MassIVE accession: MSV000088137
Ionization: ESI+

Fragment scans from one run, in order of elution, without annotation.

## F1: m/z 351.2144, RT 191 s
m_z <- c(351.214, 333.204, 338.171, 120.081, 99.044, 86.097, 123.081, 93.070, 109.065, 149.096, 165.103, 166.087, 95.086, 99.080)
i <- c(100, 5, 5, 5, 4, 3, 3, 3, 3, 3, 3, 3, 3, 3)

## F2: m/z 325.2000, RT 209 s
m_z <- c(325.199, 183.102, 291.195, 123.081, 289.180, 109.065, 95.086, 107.086, 99.044, 93.070, 307.190, 81.070, 133.102, 125.096)
i <- c(100, 51, 48, 44, 40, 36, 34, 33, 31, 30, 28, 28, 27, 25)

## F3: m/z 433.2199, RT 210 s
m_z <- c(433.219, 180.102, 109.101, 95.086, 107.086, 93.070, 121.102, 84.081, 99.044, 83.049, 166.086, 168.102, 416.246, 118.086)
i <- c(100, 21, 16, 16, 13, 13, 12, 11, 11, 11, 11, 11, 11, 10)

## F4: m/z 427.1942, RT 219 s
m_z <- c(427.194, 107.086, 70.065, 95.086, 99.044, 81.070, 123.080, 59.050, 125.096, 109.065, 119.086, 93.070, 147.117, 137.096)
i <- c(100, 13, 10, 9, 9, 9, 8, 8, 8, 8, 7, 7, 7, 7)

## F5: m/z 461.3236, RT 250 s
m_z <- c(461.323, 253.144, 99.044, 95.086, 121.101, 239.128, 109.101, 125.096, 83.049, 227.127, 425.377, 69.070, 271.155, 111.081)
i <- c(100, 12, 11, 9, 9, 8, 8, 8, 7, 6, 6, 6, 6, 6)

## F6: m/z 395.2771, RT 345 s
m_z <- c(395.277, 86.097, 91.889, 89.060, 57.070, 81.070, 119.086, 107.085, 99.044, 56.981, 55.055, 71.086, 61.971, 68.007)
i <- c(100, 12, 11, 9, 8, 7, 6, 5, 5, 5, 4, 4, 4, 4)
